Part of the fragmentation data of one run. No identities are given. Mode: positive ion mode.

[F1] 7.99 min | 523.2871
134.9836 : 999
193.2028 : 507
521.3627 : 500
192.0730 : 460
457.3153 : 453
481.2511 : 445
183.1349 : 429
237.1130 : 429
177.0639 : 406
508.1412 : 398
138.0891 : 390
464.3178 : 390
141.0919 : 382
231.1579 : 382
181.1016 : 375
200.1499 : 375
205.0764 : 375
259.1750 : 375
349.2184 : 375
436.2277 : 375
450.2392 : 375
137.0575 : 367
297.1231 : 367
348.3449 : 367
461.3163 : 359
125.1086 : 351
227.0549 : 351
123.0800 : 343
307.1555 : 343
343.2014 : 343
409.2393 : 343
478.3302 : 343
223.1342 : 336
521.2151 : 336
104.1073 : 328
159.0708 : 328

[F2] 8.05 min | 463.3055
463.3040 : 999
461.3215 : 926
461.2524 : 831
461.3682 : 795
349.2144 : 532
403.3273 : 430
123.0842 : 408
109.1023 : 401
403.2733 : 394
189.1270 : 387
194.0887 : 379
298.2626 : 372
147.0782 : 357
168.1452 : 357
161.0167 : 350
293.2516 : 350
321.1624 : 350
155.0324 : 343
283.1360 : 343
460.9350 : 343
148.1082 : 335
196.1097 : 335
206.9957 : 335
460.4266 : 335
356.2450 : 328
162.1349 : 321
247.1761 : 321
181.0798 : 314
287.2297 : 314
294.3216 : 314
460.1106 : 314
167.9723 : 306
235.1232 : 306
340.3190 : 306
440.7737 : 306
445.3611 : 306

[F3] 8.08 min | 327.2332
120.0953 : 999
260.1785 : 797
197.0168 : 749
235.0655 : 690
137.0222 : 666
216.1025 : 666
123.1152 : 642
103.0579 : 630
150.0963 : 606
127.0370 : 595
193.0560 : 595
227.0486 : 595
155.0375 : 583
140.9830 : 571
206.0435 : 571
209.0628 : 571
111.1156 : 547
121.1018 : 547
159.0329 : 547
217.1248 : 547
251.0874 : 547
223.0983 : 523
229.1226 : 523
119.0867 : 511
170.1177 : 511
163.1465 : 500
195.0494 : 500
105.0679 : 488
111.0191 : 488
203.0518 : 488
208.0367 : 488
162.0490 : 476
220.0970 : 476
137.1306 : 464
181.1228 : 464
253.1447 : 464

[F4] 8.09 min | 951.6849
343.1941 : 999
361.2007 : 399
344.1955 : 358
362.2083 : 121
369.2278 : 97
572.2355 : 97
343.1155 : 95
265.1913 : 94
546.1445 : 90
344.2519 : 88
347.1893 : 84
360.7297 : 84
548.3468 : 84
617.4292 : 84
648.4465 : 81
253.1320 : 75
555.1349 : 73
561.3516 : 72
318.7099 : 70
319.1507 : 68
478.2170 : 68
515.2133 : 68
297.0953 : 66
345.1974 : 66
547.2940 : 64
665.3307 : 64
357.9454 : 62
360.0307 : 62
480.2556 : 62
342.2754 : 61
347.1272 : 61
409.2630 : 61
327.2194 : 59
557.4586 : 59
635.2559 : 59
653.3425 : 59

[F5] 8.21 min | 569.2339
569.2272 : 999
261.1653 : 629
158.9663 : 601
353.1869 : 462
287.1864 : 453
288.6892 : 453
376.2097 : 453
416.2018 : 444
328.1271 : 435
468.7929 : 435
113.0585 : 426
269.1768 : 426
526.2592 : 426
191.0619 : 407
209.0773 : 407
182.0939 : 398
213.1490 : 398
216.9256 : 398
266.1420 : 398
422.2943 : 398
485.2762 : 389
504.2899 : 389
146.0953 : 379
349.2406 : 379
549.3264 : 379
445.3282 : 370
463.3532 : 370
455.2701 : 361
196.2104 : 351
301.1401 : 351
505.3270 : 351
469.2239 : 342
567.3920 : 342
367.1424 : 333
369.1707 : 333
375.2455 : 333

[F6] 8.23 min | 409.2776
112.9984 : 999
407.1871 : 437
169.0249 : 370
155.0052 : 366
121.1018 : 232
109.1047 : 228
196.1405 : 208
260.9688 : 193
125.0573 : 185
109.0691 : 177
333.7278 : 177
344.1521 : 177
115.1247 : 173
228.0963 : 173
62.0611 : 169
269.1536 : 169
250.1480 : 161
111.1177 : 157
130.0857 : 157
137.0151 : 157
221.1138 : 157
194.1165 : 153
133.1017 : 150
176.0983 : 150
293.1678 : 150
139.0729 : 145
149.1298 : 145
315.2619 : 145
349.1604 : 145
407.2762 : 145
95.0821 : 142
235.2088 : 142
299.3568 : 142
315.1418 : 142
213.1662 : 138
297.1021 : 138

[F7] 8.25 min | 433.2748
433.2743 : 999
373.3120 : 553
354.8423 : 507
135.1210 : 477
399.2262 : 462
336.2675 : 431
193.0905 : 409
205.1591 : 394
309.2381 : 394
430.4671 : 386
118.9509 : 379
244.1259 : 363
206.0124 : 356
306.8069 : 348
233.1960 : 340
346.2346 : 340
328.2319 : 333
266.1357 : 325
368.1812 : 325
254.0992 : 318
431.2434 : 318
185.0847 : 310
323.2318 : 310
123.0798 : 303
318.1765 : 303
319.1796 : 303
319.2436 : 303
345.1985 : 303
223.1343 : 295
360.1824 : 295
371.2274 : 295
145.1036 : 288
165.0884 : 280
277.2101 : 280
339.2925 : 272
402.2518 : 272

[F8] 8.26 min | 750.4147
709.3790 : 999
710.3874 : 500
711.3742 : 494
396.9364 : 390
335.2231 : 384
123.1132 : 313
361.1954 : 302
712.4493 : 296
549.1822 : 274
435.2722 : 269
403.2977 : 258
579.7644 : 258
634.9760 : 258
498.3279 : 252
133.0904 : 247
541.8931 : 247
572.4411 : 247
691.2220 : 247
358.0514 : 241
595.1622 : 236
707.3055 : 236
449.4373 : 230
239.9366 : 225
368.2194 : 225
591.1100 : 225
193.0895 : 220
520.4770 : 220
659.6199 : 220
215.1267 : 214
274.9350 : 214
640.1724 : 214
335.1078 : 209
737.4472 : 203
169.1226 : 198
339.1679 : 198
404.3102 : 198

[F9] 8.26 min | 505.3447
503.3170 : 999
503.2895 : 813
503.4051 : 694
503.3681 : 457
238.0240 : 449
459.2498 : 440
503.3066 : 423
363.2864 : 415
165.0987 : 406
249.1174 : 398
263.1296 : 398
193.0867 : 390
235.1391 : 390
368.2538 : 390
205.1594 : 381
293.1365 : 381
414.8309 : 381
304.3085 : 372
405.2592 : 372
164.9223 : 364
392.2018 : 364
162.9727 : 356
195.0636 : 356
207.1280 : 356
296.1189 : 356
442.3641 : 356
233.1169 : 347
318.9379 : 347
334.2901 : 347
347.2983 : 347
404.3181 : 347
186.0961 : 339
232.9012 : 339
267.1140 : 339
277.9396 : 339
334.2012 : 339

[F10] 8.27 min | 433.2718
337.2683 : 999
431.3367 : 900
111.0906 : 725
142.0629 : 700
143.1110 : 687
242.1460 : 662
134.9776 : 650
375.2919 : 650
423.0193 : 625
113.0014 : 600
135.0493 : 587
191.0070 : 549
264.1298 : 549
129.0213 : 537
201.0548 : 537
300.1534 : 537
387.2848 : 537
135.0793 : 525
140.1409 : 525
263.1990 : 525
337.2390 : 525
373.2802 : 525
109.1047 : 512
123.0389 : 512
151.0344 : 512
251.0973 : 512
331.2192 : 512
276.1111 : 500
305.2123 : 500
307.1870 : 500
430.2605 : 500
183.1430 : 487
335.1953 : 487
267.1498 : 475
361.1841 : 475
197.9597 : 462

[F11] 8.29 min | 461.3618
140.9998 : 999
459.3380 : 999
461.3602 : 948
459.2802 : 860
373.3471 : 809
241.1219 : 759
249.1802 : 670
265.1464 : 658
373.3110 : 658
165.1293 : 645
259.1290 : 619
307.1841 : 569
333.2959 : 569
375.3728 : 569
443.3419 : 569
125.0953 : 557
444.3170 : 557
258.8964 : 544
403.2783 : 544
96.0512 : 531
180.1067 : 531
294.2108 : 531
337.1622 : 531
343.1676 : 531
401.2961 : 531
147.1100 : 506
281.1375 : 506
374.3477 : 506
402.2597 : 506
404.2941 : 506
419.2889 : 493
289.1360 : 480
341.3119 : 480
389.8585 : 480
393.3283 : 480
436.8183 : 480

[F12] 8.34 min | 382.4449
313.2134 : 999
137.0991 : 836
121.0657 : 632
161.0397 : 571
223.0865 : 479
259.1427 : 479
320.2397 : 469
107.0829 : 459
237.1176 : 459
105.0639 : 449
185.0249 : 449
190.0865 : 449
223.1340 : 449
265.1396 : 449
343.1893 : 438
192.1749 : 418
146.0664 : 408
233.0802 : 408
327.2047 : 408
338.2152 : 408
195.0662 : 387
315.2481 : 387
121.1116 : 377
123.1152 : 377
331.2131 : 377
124.1221 : 367
131.0888 : 367
295.1991 : 367
109.0998 : 357
161.1306 : 357
260.1530 : 357
235.1266 : 346
122.1015 : 336
210.1521 : 336
242.2788 : 336
345.2018 : 336

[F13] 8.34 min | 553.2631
551.3535 : 999
419.1835 : 845
114.9390 : 690
194.0889 : 643
359.2345 : 631
550.8339 : 631
117.9695 : 619
135.1162 : 619
265.1461 : 619
111.1172 : 606
163.1479 : 606
232.0513 : 606
403.1300 : 606
279.2243 : 594
521.5212 : 594
215.1501 : 583
281.1806 : 571
420.2149 : 571
123.0446 : 547
125.0974 : 547
536.2733 : 547
158.9664 : 535
423.2108 : 535
494.3189 : 535
137.0572 : 523
287.0918 : 523
446.2610 : 523
327.1399 : 512
164.9135 : 500
233.2261 : 500
235.0839 : 500
235.1174 : 500
283.1531 : 500
401.2978 : 488
420.1782 : 488
429.2675 : 488

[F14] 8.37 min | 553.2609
553.2563 : 999
419.1803 : 368
551.3637 : 278
147.0833 : 253
551.3020 : 181
131.0866 : 169
123.0456 : 159
281.2508 : 150
302.0977 : 150
243.1627 : 147
453.4120 : 147
140.0818 : 140
277.1768 : 140
123.1109 : 137
125.0562 : 137
217.1192 : 137
331.1517 : 137
551.2517 : 137
97.0661 : 134
216.9257 : 134
550.3364 : 134
205.1333 : 131
255.1017 : 131
532.3952 : 131
135.1163 : 128
245.1499 : 128
259.2486 : 128
291.1224 : 128
355.6674 : 128
423.2110 : 128
455.4189 : 128
457.4726 : 128
266.1713 : 125
381.1945 : 125
193.0838 : 122
331.2277 : 122

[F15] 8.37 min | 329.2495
225.1036 : 999
243.0448 : 966
187.0284 : 950
123.0115 : 835
269.2748 : 753
156.0404 : 720
137.0922 : 688
139.0708 : 672
267.1496 : 622
256.0953 : 590
240.2633 : 557
273.1786 : 540
310.3028 : 540
313.2055 : 540
295.2118 : 524
223.8423 : 508
137.0596 : 491
313.1738 : 491
263.0858 : 442
311.2045 : 426
178.9545 : 393
197.9175 : 393
265.1203 : 328
151.1493 : 279
147.1557 : 82

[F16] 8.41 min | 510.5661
510.5594 : 999
492.5486 : 110
282.3161 : 106
254.2840 : 95
507.3399 : 95
508.3439 : 88
493.5599 : 83
377.2788 : 79
286.3052 : 76
395.3228 : 74
282.1386 : 70
101.0652 : 65
111.0840 : 65
175.1512 : 65
371.1610 : 63
409.1979 : 60
97.0659 : 59
184.0998 : 59
203.0430 : 59
271.1323 : 59
313.2081 : 59
109.1022 : 58
266.1388 : 58
111.1175 : 56
211.2234 : 56
226.9462 : 56
229.0740 : 56
278.9583 : 56
503.3192 : 56
139.0727 : 55
236.9730 : 55
297.2766 : 55
309.1591 : 55
177.0925 : 54
121.1026 : 53
209.0826 : 53

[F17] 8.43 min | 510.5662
510.5618 : 999
492.5484 : 146
377.2421 : 125
507.3270 : 106
254.2849 : 78
286.3064 : 74
164.1541 : 72
300.1494 : 68
153.1285 : 62
121.1203 : 61
153.0908 : 61
242.2880 : 60
253.1320 : 60
284.1538 : 60
379.2652 : 60
440.7406 : 60
109.1028 : 58
261.1071 : 57
421.2556 : 57
441.2969 : 57
442.3591 : 57
193.0808 : 56
333.2262 : 56
378.2457 : 56
120.1018 : 55
205.0772 : 55
390.1604 : 55
236.1805 : 54
322.2014 : 54
257.2493 : 52
455.2102 : 52
104.1044 : 51
179.0662 : 51
207.0589 : 51
259.2291 : 51
117.0891 : 50

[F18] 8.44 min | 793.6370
250.1774 : 999
221.1754 : 861
266.1726 : 488
408.3049 : 332
362.2993 : 275
236.1606 : 190
251.1819 : 171
405.3368 : 165
222.1812 : 159
409.3092 : 157
206.1521 : 155
220.1666 : 125
164.1041 : 116
294.1707 : 101
407.2109 : 101
377.2410 : 99
267.1775 : 97
223.1834 : 95
406.2924 : 95
407.3285 : 95
248.1616 : 92
321.1983 : 78
349.1064 : 75
363.3695 : 75
169.0834 : 71
235.1875 : 70
598.2192 : 70
363.3058 : 68
151.0708 : 67
94.0293 : 66
137.0804 : 66
718.4903 : 65
267.1232 : 63
555.3833 : 62
135.0768 : 61
166.0818 : 61

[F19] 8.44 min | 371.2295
203.1085 : 999
123.0136 : 884
139.1340 : 884
141.0310 : 835
208.0625 : 835
269.1151 : 802
169.0808 : 786
227.0905 : 770
248.0782 : 770
119.0831 : 737
285.1088 : 737
121.1006 : 721
164.1000 : 721
211.0589 : 721
97.0994 : 704
317.1759 : 704
369.2281 : 704
263.1985 : 688
171.1133 : 671
289.1050 : 671
297.1295 : 671
117.0675 : 655
301.2331 : 655
214.2194 : 639
231.0880 : 639
131.8829 : 622
250.9707 : 622
312.1915 : 622
158.1506 : 606
196.0430 : 606
207.0618 : 590
212.0708 : 590
217.0749 : 590
236.1377 : 573
110.9751 : 557
183.0780 : 557

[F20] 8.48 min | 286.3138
284.2952 : 999
116.1051 : 814
147.0812 : 566
228.2366 : 556
183.1271 : 536
96.0182 : 525
125.0888 : 515
121.0966 : 505
229.0841 : 494
128.1074 : 453
158.1511 : 453
241.0047 : 443
175.0571 : 433
205.0197 : 433
231.9578 : 422
187.1458 : 412
105.0703 : 402
284.3372 : 402
222.9027 : 381
163.1432 : 371
186.1859 : 371
111.0446 : 360
114.0916 : 360
159.1187 : 360
250.1743 : 360
238.1582 : 350
98.9796 : 340
113.0925 : 340
165.1295 : 330
199.1462 : 330
102.0912 : 288
213.0826 : 268
215.1212 : 258
253.1042 : 258
208.0028 : 237
229.1745 : 237

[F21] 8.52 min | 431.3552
371.2253 : 999
431.3494 : 624
175.1605 : 596
429.3061 : 577
254.1882 : 500
429.3384 : 500
110.1028 : 490
366.1603 : 490
376.3301 : 490
107.0852 : 480
239.1636 : 461
396.2392 : 461
355.2463 : 451
263.1411 : 442
113.0587 : 432
321.1600 : 432
179.1786 : 413
193.0897 : 413
258.2789 : 403
284.1694 : 403
343.2896 : 403
389.2382 : 403
152.1569 : 394
279.1656 : 394
429.2714 : 394
269.1903 : 384
293.1743 : 384
358.2250 : 384
235.1240 : 375
345.2321 : 375
387.1794 : 375
179.1013 : 365
189.0921 : 365
262.1573 : 365
304.1114 : 365
374.2788 : 365

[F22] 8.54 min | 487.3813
487.3827 : 999
485.3593 : 286
359.2577 : 226
183.0865 : 177
377.2402 : 175
176.9952 : 166
418.2513 : 157
308.2031 : 152
218.1471 : 149
259.1720 : 146
302.2122 : 143
253.1009 : 140
347.0315 : 137
123.0470 : 135
443.3696 : 135
485.5180 : 135
484.5436 : 132
207.0995 : 129
211.0276 : 129
217.1194 : 129
359.2011 : 129
484.7946 : 129
133.0653 : 126
371.3043 : 126
136.0063 : 123
161.0526 : 123
163.1101 : 123
291.1446 : 123
406.3018 : 123
429.3376 : 123
191.1805 : 120
291.1669 : 120
417.2994 : 120
141.1275 : 117
175.1421 : 117
299.1131 : 117

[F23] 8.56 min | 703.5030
371.2243 : 999
226.9521 : 346
372.2277 : 322
373.2163 : 322
701.4459 : 302
389.2366 : 266
293.1874 : 238
611.3224 : 234
177.0983 : 230
164.0186 : 222
701.4650 : 222
109.1212 : 218
321.1735 : 214
267.1171 : 210
337.1328 : 205
699.4771 : 201
481.2641 : 197
320.1531 : 189
363.1345 : 189
221.1778 : 185
377.3340 : 185
375.2145 : 181
701.4795 : 181
287.3045 : 177
321.1194 : 177
373.2581 : 177
629.4559 : 177
700.3248 : 177
320.2364 : 173
407.1844 : 173
505.3454 : 173
700.4513 : 173
295.1537 : 169
495.2667 : 169
172.0991 : 165
277.0940 : 165

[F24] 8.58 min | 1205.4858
619.2542 : 999
620.2548 : 701
621.2539 : 581
895.0079 : 253
618.4645 : 209
817.4371 : 195
620.3357 : 186
539.2963 : 182
781.5967 : 182
874.4247 : 178
495.7758 : 173
115.0778 : 169
419.0324 : 169
588.2094 : 169
624.3326 : 164
424.2800 : 160
480.1989 : 151
654.2017 : 151
613.8983 : 146
619.3113 : 142
633.4615 : 142
226.9557 : 129
1119.3502 : 129
499.3407 : 124
836.2254 : 124
587.2322 : 120
622.4045 : 115
623.2838 : 115
817.6078 : 115
1065.0566 : 111
1143.7678 : 107
623.3931 : 102
646.1730 : 102
1069.6538 : 102
621.7145 : 98
1125.6851 : 98

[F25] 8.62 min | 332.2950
195.0636 : 999
250.1771 : 821
138.1336 : 739
193.0922 : 712
95.0881 : 630
105.0660 : 630
267.2310 : 630
107.0881 : 616
121.0986 : 575
276.1937 : 575
250.9395 : 561
196.1325 : 547
218.0470 : 547
172.1148 : 534
155.0526 : 520
97.0662 : 506
162.1328 : 493
103.0379 : 465
243.2062 : 465
306.2423 : 465
118.9704 : 438
187.1183 : 438
227.1539 : 424
230.8675 : 411
315.2448 : 342
277.1438 : 192
275.0867 : 96
177.1620 : 68

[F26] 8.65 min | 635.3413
633.4296 : 999
279.1219 : 734
235.1257 : 672
212.1362 : 637
575.3174 : 619
578.4951 : 575
632.4828 : 548
577.2845 : 530
137.0573 : 477
233.9899 : 477
312.3010 : 477
277.1935 : 460
307.2253 : 460
99.1023 : 442
175.1517 : 433
289.1969 : 433
317.1560 : 433
497.4307 : 416
191.8497 : 407
577.4567 : 407
187.1156 : 398
167.1483 : 389
226.9501 : 389
288.1520 : 389
333.2050 : 389
554.4091 : 389
127.1090 : 380
297.1884 : 380
465.3735 : 380
489.3713 : 380
515.1418 : 380
375.3190 : 371
589.3498 : 371
161.1308 : 362
252.0822 : 362
312.1533 : 362

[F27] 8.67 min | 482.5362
482.5297 : 999
254.2811 : 354
480.5125 : 306
464.5190 : 228
137.1318 : 198
107.1015 : 174
177.1751 : 168
123.1175 : 162
263.1271 : 162
353.2355 : 150
425.1813 : 150
109.1046 : 147
149.1349 : 147
184.0711 : 147
187.8649 : 147
235.0565 : 144
251.1664 : 141
225.1096 : 138
439.3007 : 138
129.0935 : 135
138.0563 : 135
180.1840 : 135
275.2516 : 135
383.2178 : 135
107.0872 : 132
133.0995 : 132
164.0772 : 132
421.2846 : 132
139.1130 : 129
225.1484 : 129
277.1536 : 129
95.0841 : 126
138.1101 : 126
171.1812 : 126
220.9247 : 126
124.9995 : 123

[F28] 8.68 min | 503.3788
501.3871 : 999
445.3139 : 362
501.2984 : 344
443.3103 : 333
225.0499 : 321
200.1047 : 304
348.1257 : 287
485.3567 : 287
392.2109 : 281
417.2867 : 276
403.2980 : 270
193.0838 : 264
194.1861 : 264
219.2093 : 264
275.2087 : 264
373.3162 : 264
269.1572 : 258
275.1585 : 258
405.1907 : 258
443.2014 : 258
453.2340 : 258
123.1197 : 253
391.2899 : 253
429.2512 : 253
144.9644 : 247
237.1066 : 247
349.2034 : 247
259.1300 : 241
351.2744 : 241
464.7895 : 241
307.1484 : 235
459.3390 : 235
151.1468 : 230
347.2127 : 230
125.0218 : 224
413.3806 : 224

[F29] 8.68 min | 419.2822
419.2759 : 999
417.2596 : 632
112.9950 : 316
178.1142 : 316
249.1122 : 293
194.9912 : 287
98.9834 : 270
417.3671 : 270
149.0352 : 264
268.0612 : 258
279.2051 : 258
301.6861 : 258
333.2448 : 258
371.2174 : 258
417.2905 : 258
109.0297 : 253
123.1177 : 253
172.9486 : 253
359.2308 : 253
111.1178 : 247
155.0772 : 247
249.1989 : 247
369.2204 : 241
251.0876 : 235
308.7235 : 235
323.1206 : 235
325.1882 : 235
350.0631 : 235
221.1229 : 230
136.0525 : 224
163.1175 : 224
165.0525 : 224
362.1944 : 224
365.1663 : 224
155.0029 : 218
253.1671 : 218

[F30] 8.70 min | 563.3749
561.3701 : 999
288.9255 : 710
256.2714 : 666
563.3721 : 651
257.2749 : 607
560.3940 : 555
561.4432 : 548
226.9076 : 459
226.9464 : 459
561.1912 : 451
391.2817 : 444
137.1327 : 414
287.1153 : 400
312.3322 : 377
339.1710 : 377
201.1617 : 370
561.4051 : 370
367.0778 : 363
495.0890 : 363
519.3506 : 363
95.0879 : 348
390.2273 : 348
158.9576 : 340
235.0899 : 333
283.3138 : 333
483.3661 : 333
503.3290 : 326
504.4861 : 326
537.2592 : 326
151.0733 : 318
277.9027 : 318
371.2383 : 318
502.3427 : 318
519.2554 : 318
125.0996 : 311
177.1617 : 311

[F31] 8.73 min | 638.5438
297.2049 : 999
635.3673 : 806
635.3538 : 600
265.2479 : 446
636.3918 : 446
636.3286 : 433
195.1719 : 386
131.0933 : 380
230.1540 : 373
305.2187 : 366
266.1190 : 360
201.1730 : 353
191.1085 : 346
139.1128 : 333
183.1157 : 326
353.2446 : 320
363.2440 : 320
327.1396 : 313
331.2092 : 313
347.3199 : 313
409.1944 : 313
341.1642 : 306
545.2238 : 306
611.4150 : 306
159.0605 : 300
267.1818 : 300
269.1013 : 300
321.2126 : 300
635.4664 : 300
173.0191 : 293
283.2634 : 293
123.1151 : 287
267.0809 : 287
365.2329 : 287
383.2485 : 287
421.2188 : 287

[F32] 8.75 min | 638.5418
638.5390 : 999
226.9492 : 508
197.1158 : 437
334.2373 : 425
107.9641 : 335
137.0945 : 329
144.1006 : 329
436.0154 : 329
591.7139 : 305
151.1394 : 299
247.2422 : 299
367.1810 : 299
407.2807 : 299
575.3585 : 299
485.4909 : 293
431.2327 : 287
208.1488 : 281
219.1621 : 281
265.1494 : 275
390.2000 : 275
101.0514 : 269
239.1478 : 269
305.1425 : 269
323.1563 : 269
375.2529 : 269
396.2543 : 269
165.1113 : 263
298.2082 : 263
307.1518 : 263
333.1974 : 263
205.1646 : 257
220.0587 : 257
250.1786 : 257
266.2621 : 257
345.2388 : 257
523.2465 : 257

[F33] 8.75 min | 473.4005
134.9890 : 999
134.0403 : 943
244.1723 : 925
283.2000 : 887
341.3042 : 887
470.7599 : 887
150.0672 : 869
275.0898 : 869
365.0331 : 869
469.9570 : 869
327.6513 : 851
369.2471 : 851
455.1384 : 832
207.0591 : 777
213.0967 : 777
339.2849 : 777
357.1778 : 777
172.1115 : 758
251.1443 : 758
292.1896 : 758
247.1264 : 740
319.2362 : 740
335.9460 : 740
417.2907 : 740
471.2663 : 740
109.1025 : 721
180.0558 : 721
256.2545 : 721
325.1092 : 703
429.3454 : 684
471.2303 : 684
362.2587 : 666
390.3455 : 666
403.1980 : 666
454.2344 : 666

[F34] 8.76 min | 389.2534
389.2545 : 999
387.2198 : 274
163.1150 : 261
133.1065 : 235
137.0969 : 235
317.1560 : 230
321.1632 : 221
97.0662 : 213
333.2413 : 209
219.0267 : 195
331.2279 : 195
127.1337 : 191
215.0887 : 191
331.1464 : 191
167.0093 : 182
303.1503 : 182
344.3410 : 174
175.0674 : 169
218.2057 : 169
331.1917 : 169
123.0830 : 165
157.1014 : 165
196.0879 : 165
113.1072 : 161
165.0858 : 156
175.8768 : 156
179.1418 : 152
368.2041 : 152
250.1110 : 148
331.2605 : 148
373.1972 : 148
140.1502 : 143
173.0953 : 143
261.2104 : 143
329.1808 : 143
332.2574 : 143

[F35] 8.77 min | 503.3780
501.3916 : 999
309.1295 : 433
291.2260 : 389
223.0956 : 384
443.3482 : 344
382.2485 : 315
445.3648 : 315
471.2484 : 295
443.3148 : 290
281.1041 : 276
408.1879 : 266
457.2728 : 266
370.3422 : 261
376.2138 : 261
459.3222 : 261
197.1204 : 256
176.9027 : 251
319.1157 : 251
267.0911 : 246
104.1102 : 241
219.2065 : 241
284.0483 : 241
386.3139 : 236
445.2319 : 236
193.0728 : 231
279.1520 : 231
335.3191 : 231
379.1806 : 231
416.3989 : 231
389.1749 : 226
226.9469 : 221
302.9009 : 221
383.1674 : 221
111.0067 : 217
280.1605 : 217
333.2050 : 217

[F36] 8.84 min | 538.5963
536.6125 : 999
536.5788 : 753
256.2664 : 470
286.3034 : 324
496.2651 : 306
237.1054 : 272
270.3144 : 257
521.5778 : 242
517.5656 : 209
536.3356 : 205
496.4543 : 194
137.0984 : 190
254.2798 : 190
135.1093 : 186
351.2148 : 186
158.9653 : 179
495.2607 : 175
249.1738 : 171
255.1597 : 171
279.1519 : 171
335.2825 : 171
151.1493 : 168
283.3040 : 168
191.1818 : 164
155.1144 : 160
225.0708 : 160
141.0493 : 157
193.0921 : 157
201.0518 : 157
205.1305 : 157
275.1989 : 157
297.2157 : 157
365.1930 : 157
107.0809 : 153
109.0963 : 153
123.0424 : 153

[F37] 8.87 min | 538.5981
536.5764 : 999
536.6107 : 825
495.2653 : 670
197.0782 : 612
282.3128 : 554
496.2809 : 471
329.1586 : 406
107.0861 : 374
123.0425 : 335
163.0817 : 329
235.0898 : 322
236.1254 : 322
397.1895 : 322
296.2896 : 316
535.3323 : 316
193.0863 : 309
181.0799 : 303
472.2288 : 303
477.0810 : 296
137.1293 : 290
155.0746 : 290
186.1093 : 290
195.1077 : 290
321.1947 : 290
429.2795 : 290
268.1521 : 284
279.1516 : 284
373.2158 : 284
495.4077 : 284
269.1112 : 277
521.5911 : 277
293.2518 : 271
315.1736 : 271
261.0749 : 264
299.0710 : 264
165.1290 : 258

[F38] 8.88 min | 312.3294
312.3295 : 999
123.1206 : 297
172.1303 : 270
144.1404 : 245
107.0870 : 239
163.0361 : 239
149.1057 : 229
237.0992 : 229
144.0481 : 213
93.0726 : 208
123.0799 : 208
241.2639 : 208
152.1418 : 203
145.0986 : 187
137.1015 : 182
236.0095 : 161
206.0779 : 156
137.1318 : 151
145.0172 : 151
282.1360 : 151

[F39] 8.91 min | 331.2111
331.2075 : 999
154.9411 : 266
161.0879 : 261
231.1308 : 226
302.0979 : 226
265.0978 : 221
275.1562 : 211
247.0641 : 201
269.1934 : 176
274.1609 : 176
277.1539 : 146
301.1646 : 141

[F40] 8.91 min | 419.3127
417.2645 : 999
267.1238 : 726
417.3245 : 715
417.2963 : 684
264.1039 : 568
251.1175 : 558
165.0246 : 547
317.1986 : 547
257.1317 : 515
171.0772 : 494
203.0547 : 494
361.2585 : 494
123.0448 : 484
193.0840 : 473
203.1118 : 473
143.0943 : 463
358.2925 : 452
109.0423 : 442
153.0936 : 442
364.2583 : 442
237.1132 : 431
277.1771 : 431
249.1395 : 421
115.0801 : 410
121.1009 : 410
337.2062 : 410
371.2390 : 410
403.2544 : 410
193.1199 : 400
221.1205 : 389
240.1710 : 379
321.1598 : 379
402.2559 : 379
417.3731 : 379
119.0877 : 368
207.0994 : 368

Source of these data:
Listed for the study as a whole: Acropora, Porites
MS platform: maXis
Study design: Coral holobionts on remote reef islands were sampled along transects across the interface with competing algae or other corals. Samples A to E run from coral, through the interaction zone, into the competitor. The study tests how self versus non-self interactions change the coral metabolome.
Preparation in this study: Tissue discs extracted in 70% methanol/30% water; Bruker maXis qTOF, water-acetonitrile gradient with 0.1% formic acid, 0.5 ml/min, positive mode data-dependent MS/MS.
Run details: setting: Malden island; transect sample: A; method: maXis qTOF positive mode; material: coral or algae tissue disc; extract: 70% methanol
Title: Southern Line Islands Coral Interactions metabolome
